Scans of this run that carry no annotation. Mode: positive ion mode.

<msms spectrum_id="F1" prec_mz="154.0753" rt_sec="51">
<mzs>105.037 109.027 113.961 114.046 124.999 133.019 136.083 142.040 144.025 151.030 154.076</mzs>
<intensities>11 14 15 20 12 32 2 11 30 25 100</intensities>
</msms>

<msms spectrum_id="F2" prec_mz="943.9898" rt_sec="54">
<mzs>384.819 418.296 626.854 658.252 658.955 664.875 772.211 787.667 793.012 813.178 884.636 926.242 926.739 940.975 941.469 943.992</mzs>
<intensities>4 2 3 12 5 3 5 4 3 4 4 2 1 8 3 100</intensities>
</msms>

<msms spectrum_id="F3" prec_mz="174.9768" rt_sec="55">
<mzs>96.033 105.038 131.001 154.075 155.075 156.968 157.051</mzs>
<intensities>87 14 67 61 69 100 54</intensities>
</msms>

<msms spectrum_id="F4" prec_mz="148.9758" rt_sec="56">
<mzs>127.002 148.976</mzs>
<intensities>92 100</intensities>
</msms>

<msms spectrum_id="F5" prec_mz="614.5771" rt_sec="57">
<mzs>154.077 294.038 307.147 313.092 369.006 371.860 390.988 431.944 457.314 457.354 479.188 482.077 503.031 547.533 548.027 569.244 575.117 575.902</mzs>
<intensities>58 35 33 9 26 26 33 19 22 32 35 13 29 100 47 15 22 32</intensities>
</msms>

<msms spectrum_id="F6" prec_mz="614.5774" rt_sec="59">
<mzs>154.074 191.063 199.054 201.173 245.925 267.109 307.139 308.146 370.877 411.978 454.423 462.979 476.069 486.967 545.972 547.529 548.021 556.527</mzs>
<intensities>80 21 19 14 17 18 42 19 15 14 23 16 16 13 23 100 22 19</intensities>
</msms>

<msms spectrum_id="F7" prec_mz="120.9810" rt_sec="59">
<mzs>84.959 85.966 102.968 103.064 103.971 120.981</mzs>
<intensities>100 16 34 28 3 17</intensities>
</msms>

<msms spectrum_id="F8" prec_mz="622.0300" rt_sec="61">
<mzs>287.946 294.939 351.961 376.823 382.853 391.974 413.988 421.898 436.990 438.854 454.780 455.979 506.013 526.972 540.002 548.038 559.011 622.030</mzs>
<intensities>11 7 14 8 7 8 9 10 8 6 6 6 9 6 8 11 7 100</intensities>
</msms>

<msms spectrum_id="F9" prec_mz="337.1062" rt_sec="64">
<mzs>93.068 175.978 188.072 222.032 239.049 241.051 253.161 279.083 290.160 298.963 302.004 308.905 311.066 337.105</mzs>
<intensities>23 14 48 10 12 16 13 19 10 18 23 11 16 100</intensities>
</msms>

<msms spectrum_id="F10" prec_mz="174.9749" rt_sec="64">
<mzs>106.966 106.991 133.029 156.958 158.004 174.972</mzs>
<intensities>29 27 25 14 30 100</intensities>
</msms>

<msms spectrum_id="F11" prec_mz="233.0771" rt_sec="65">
<mzs>115.055 132.083 167.920 178.915 188.115 205.007 205.034 207.033 213.925 216.941 223.048 223.141 233.079</mzs>
<intensities>19 16 19 13 14 15 16 21 41 13 7 4 100</intensities>
</msms>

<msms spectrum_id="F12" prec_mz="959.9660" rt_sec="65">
<mzs>328.999 334.001 349.988 373.937 464.963 480.482 565.945 616.270 658.836 670.717 679.009 775.896 788.266 825.976 837.851 950.202 957.988 959.969</mzs>
<intensities>34 50 32 32 16 34 21 34 19 20 23 19 46 19 21 37 48 100</intensities>
</msms>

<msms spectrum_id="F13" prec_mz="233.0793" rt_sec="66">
<mzs>107.070 179.067 202.045 205.011 205.038 221.134 233.079</mzs>
<intensities>16 17 20 19 15 17 100</intensities>
</msms>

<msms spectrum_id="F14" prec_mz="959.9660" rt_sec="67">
<mzs>325.911 406.870 408.650 408.772 451.950 483.860 602.902 656.764 727.665 751.744 778.688 831.805 831.999 843.979 921.993 957.980 959.958</mzs>
<intensities>14 19 9 8 13 16 11 13 19 14 8 34 12 12 39 67 100</intensities>
</msms>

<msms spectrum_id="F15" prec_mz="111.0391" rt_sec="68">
<mzs>90.526 98.513 99.532 100.030</mzs>
<intensities>100 33 59 19</intensities>
</msms>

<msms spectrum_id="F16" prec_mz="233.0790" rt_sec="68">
<mzs>197.117 205.038 207.042 233.081</mzs>
<intensities>22 22 20 100</intensities>
</msms>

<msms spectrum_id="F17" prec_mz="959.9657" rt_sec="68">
<mzs>494.950 519.212 547.720 565.965 597.956 678.742 711.958 732.454 736.651 799.931 814.550 825.992 943.972 957.991 959.966</mzs>
<intensities>2 8 6 6 7 9 6 4 9 5 5 5 6 6 100</intensities>
</msms>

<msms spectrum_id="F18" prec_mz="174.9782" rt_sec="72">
<mzs>120.952 145.015 154.073 157.998 174.980</mzs>
<intensities>16 16 22 12 100</intensities>
</msms>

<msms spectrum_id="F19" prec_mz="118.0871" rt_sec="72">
<mzs>80.982 118.087</mzs>
<intensities>5 100</intensities>
</msms>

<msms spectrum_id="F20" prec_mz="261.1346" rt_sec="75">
<mzs>86.095 110.066 132.105 193.036 193.945 214.091 225.063 227.130 232.958 241.915 245.069 261.133</mzs>
<intensities>11 13 23 10 12 7 7 8 6 9 8 100</intensities>
</msms>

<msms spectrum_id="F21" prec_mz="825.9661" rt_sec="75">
<mzs>227.929 239.083 265.895 273.892 288.929 469.930 471.901 487.787 492.798 570.861 581.929 622.078 633.194 658.845 690.979 753.025 823.013 825.975</mzs>
<intensities>11 12 12 14 13 11 10 12 11 17 35 14 14 15 13 14 12 100</intensities>
</msms>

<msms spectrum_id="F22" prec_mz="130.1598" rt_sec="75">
<mzs>113.059 130.158</mzs>
<intensities>15 100</intensities>
</msms>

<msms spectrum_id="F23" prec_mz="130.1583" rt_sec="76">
<mzs>113.965 130.158</mzs>
<intensities>8 100</intensities>
</msms>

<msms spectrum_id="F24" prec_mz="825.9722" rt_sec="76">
<mzs>212.918 243.906 263.909 282.979 310.960 317.946 333.920 358.011 359.894 479.959 487.027 646.696 647.712 653.103 678.936 793.711 822.050 825.965</mzs>
<intensities>12 7 22 8 8 8 8 10 8 6 8 8 8 10 8 6 6 100</intensities>
</msms>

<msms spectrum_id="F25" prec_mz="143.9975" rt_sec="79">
<mzs>84.959 88.957 114.016 116.964 120.043 138.991</mzs>
<intensities>100 44 37 29 42 31</intensities>
</msms>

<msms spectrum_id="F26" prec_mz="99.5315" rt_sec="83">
<mzs>88.026</mzs>
<intensities>100</intensities>
</msms>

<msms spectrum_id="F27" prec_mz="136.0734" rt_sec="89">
<mzs>90.946 136.074</mzs>
<intensities>11 100</intensities>
</msms>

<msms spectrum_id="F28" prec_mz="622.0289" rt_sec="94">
<mzs>173.969 232.084 245.945 269.934 287.942 333.976 339.225 353.949 371.973 392.968 415.992 477.994 495.129 512.896 514.856 559.047 611.513 622.024</mzs>
<intensities>8 10 9 16 24 10 9 10 8 8 12 8 9 9 11 9 9 100</intensities>
</msms>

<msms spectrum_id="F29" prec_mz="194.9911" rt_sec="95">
<mzs>100.994 139.048 150.066 151.099 158.973 166.000 170.971 172.980 174.972 176.980 194.993</mzs>
<intensities>10 40 29 25 41 17 7 11 18 100 86</intensities>
</msms>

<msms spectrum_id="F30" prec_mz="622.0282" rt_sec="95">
<mzs>204.971 250.917 264.937 267.945 270.912 291.939 331.952 333.949 412.795 428.837 455.984 524.834 539.998 541.010 543.806 558.034 582.457 622.032</mzs>
<intensities>4 5 10 6 7 6 7 7 4 5 13 6 9 8 6 5 5 100</intensities>
</msms>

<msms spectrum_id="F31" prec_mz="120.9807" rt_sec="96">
<mzs>84.960 102.968 120.979</mzs>
<intensities>100 38 33</intensities>
</msms>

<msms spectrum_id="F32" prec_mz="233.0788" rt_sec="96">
<mzs>180.926 195.016 214.928 217.140 231.169 233.079</mzs>
<intensities>24 11 17 12 13 100</intensities>
</msms>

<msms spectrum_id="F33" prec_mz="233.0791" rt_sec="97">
<mzs>167.038 168.996 213.924 215.024 216.933 216.944 217.139 233.079</mzs>
<intensities>13 11 12 18 8 11 9 100</intensities>
</msms>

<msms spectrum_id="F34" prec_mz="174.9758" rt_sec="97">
<mzs>95.088 114.099 120.950 126.959 138.963 139.962 157.991 159.100 174.979</mzs>
<intensities>26 23 23 15 17 20 18 19 100</intensities>
</msms>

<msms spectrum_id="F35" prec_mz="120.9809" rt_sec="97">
<mzs>79.018 84.957 102.970 103.033 120.981</mzs>
<intensities>24 58 92 6 100</intensities>
</msms>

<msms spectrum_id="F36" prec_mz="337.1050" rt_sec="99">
<mzs>100.112 116.124 125.133 141.052 225.061 261.892 265.038 271.169 298.028 320.884 321.052 321.261 335.188 337.102</mzs>
<intensities>6 6 11 11 10 11 11 11 11 7 10 10 8 100</intensities>
</msms>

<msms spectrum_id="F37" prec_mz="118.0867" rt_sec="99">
<mzs>117.100 118.086</mzs>
<intensities>20 100</intensities>
</msms>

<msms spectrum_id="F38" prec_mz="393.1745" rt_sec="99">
<mzs>139.071 163.038 168.083 207.054 215.089 262.142 264.889 277.094 281.103 300.075 319.258 349.233 354.886 355.880 361.148 363.025 391.104 393.172</mzs>
<intensities>9 8 7 5 6 6 7 7 8 5 2 4 6 3 13 4 8 100</intensities>
</msms>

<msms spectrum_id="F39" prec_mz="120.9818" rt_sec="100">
<mzs>84.959 97.029 102.970 103.972 105.001 120.981</mzs>
<intensities>100 16 33 12 3 30</intensities>
</msms>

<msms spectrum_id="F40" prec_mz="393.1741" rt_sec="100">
<mzs>149.021 219.086 232.943 239.153 267.133 287.113 294.893 303.086 323.862 337.907 338.863 347.187 358.867 361.160 365.199 377.074 391.087 393.175</mzs>
<intensities>19 4 6 5 7 5 7 6 6 7 8 6 10 9 8 5 7 100</intensities>
</msms>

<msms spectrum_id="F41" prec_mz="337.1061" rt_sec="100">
<mzs>141.054 183.105 193.092 207.063 217.002 250.076 261.038 271.035 290.885 292.867 299.979 308.931 312.935 313.204 337.105</mzs>
<intensities>17 22 12 14 20 16 3 15 18 4 17 13 10 16 100</intensities>
</msms>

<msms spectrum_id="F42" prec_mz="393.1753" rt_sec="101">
<mzs>117.092 233.079 256.152 277.090 299.076 337.228 350.940 355.885 361.137 361.182 362.156 375.033 377.157 393.175</mzs>
<intensities>9 6 9 10 5 7 9 6 16 7 10 2 2 100</intensities>
</msms>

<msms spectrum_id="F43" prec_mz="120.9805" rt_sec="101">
<mzs>84.959 102.971 103.109 120.981</mzs>
<intensities>100 35 3 52</intensities>
</msms>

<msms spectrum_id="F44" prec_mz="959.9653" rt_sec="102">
<mzs>338.104 420.996 601.935 628.822 659.812 669.305 693.977 734.819 741.240 801.863 826.989 836.711 839.778 888.622 922.538 940.985 957.990 959.963</mzs>
<intensities>5 4 4 6 6 3 3 3 4 2 4 3 5 2 2 4 23 100</intensities>
</msms>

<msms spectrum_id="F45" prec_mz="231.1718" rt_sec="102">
<mzs>132.111 152.952 180.844 188.976 195.978 231.174</mzs>
<intensities>34 19 5 23 22 100</intensities>
</msms>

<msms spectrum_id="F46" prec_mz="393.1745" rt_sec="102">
<mzs>143.026 183.018 207.051 317.017 345.086 347.016 355.013 361.134 361.150 391.081 391.256 393.174</mzs>
<intensities>10 9 7 6 5 2 8 7 9 7 6 100</intensities>
</msms>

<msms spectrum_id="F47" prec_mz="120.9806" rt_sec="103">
<mzs>84.959 102.970 109.039 120.982</mzs>
<intensities>86 100 27 82</intensities>
</msms>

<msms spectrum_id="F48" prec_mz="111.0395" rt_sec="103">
<mzs>88.022 99.015 100.035</mzs>
<intensities>100 40 40</intensities>
</msms>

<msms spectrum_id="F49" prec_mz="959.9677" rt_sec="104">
<mzs>381.073 410.990 419.026 454.930 660.760 664.165 670.817 718.651 752.708 788.899 789.993 792.684 807.993 860.644 885.646 950.494 958.004 959.960</mzs>
<intensities>6 6 8 6 6 8 6 9 8 5 5 4 7 6 6 5 12 100</intensities>
</msms>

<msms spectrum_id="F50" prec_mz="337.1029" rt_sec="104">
<mzs>86.095 100.108 166.084 182.078 245.872 261.073 284.830 296.215 319.293 335.185 335.222 337.105</mzs>
<intensities>9 23 15 10 16 10 6 13 10 12 7 100</intensities>
</msms>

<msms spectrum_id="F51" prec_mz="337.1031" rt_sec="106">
<mzs>136.054 139.038 144.068 147.037 152.096 212.985 221.871 229.034 258.976 259.113 279.157 283.147 291.077 319.899 335.163 337.105</mzs>
<intensities>18 9 11 13 11 12 14 15 12 8 8 20 6 13 8 100</intensities>
</msms>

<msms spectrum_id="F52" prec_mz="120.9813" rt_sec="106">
<mzs>79.015 84.960 102.969 120.981</mzs>
<intensities>3 100 37 54</intensities>
</msms>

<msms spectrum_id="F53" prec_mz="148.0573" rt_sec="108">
<mzs>126.042 139.051 144.978 145.010 148.060</mzs>
<intensities>57 100 39 26 24</intensities>
</msms>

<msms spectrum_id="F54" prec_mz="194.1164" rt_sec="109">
<mzs>89.061 133.970 135.048 156.963 174.975 176.939 176.978 177.157 177.884 177.978 178.114</mzs>
<intensities>34 14 44 22 100 29 71 9 3 46 11</intensities>
</msms>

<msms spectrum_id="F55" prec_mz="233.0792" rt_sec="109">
<mzs>133.102 219.969 233.077</mzs>
<intensities>12 19 100</intensities>
</msms>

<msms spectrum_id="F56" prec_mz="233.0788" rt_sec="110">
<mzs>180.111 205.039 215.091 233.081</mzs>
<intensities>10 13 8 100</intensities>
</msms>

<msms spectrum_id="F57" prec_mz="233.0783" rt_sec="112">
<mzs>101.060 120.082 129.040 175.991 198.930 233.080</mzs>
<intensities>21 11 17 9 8 100</intensities>
</msms>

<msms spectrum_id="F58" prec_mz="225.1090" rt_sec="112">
<mzs>140.041 141.153 160.936 165.089 167.911 182.088 184.969 197.004 206.037 206.984 207.131 225.110</mzs>
<intensities>14 21 3 21 17 21 22 14 22 52 8 100</intensities>
</msms>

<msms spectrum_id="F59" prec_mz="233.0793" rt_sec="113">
<mzs>85.103 139.036 161.007 195.048 197.014 199.095 201.945 213.924 215.020 225.040 233.077</mzs>
<intensities>5 22 5 15 14 14 16 13 8 11 100</intensities>
</msms>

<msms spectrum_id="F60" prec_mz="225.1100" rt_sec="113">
<mzs>139.037 149.002 160.028 160.079 178.998 206.981 214.073 215.015 225.112</mzs>
<intensities>15 3 18 15 14 12 6 16 100</intensities>
</msms>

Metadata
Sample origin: Homo sapiens
Mass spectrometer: maXis
Method: C18 reverse phase, ESI positive, maXis
Extract: ethanol-water 1:1
Clinical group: healthy
Material: facial skin swab
Project: Shiseido skin samples
Keywords: skin, beauty products
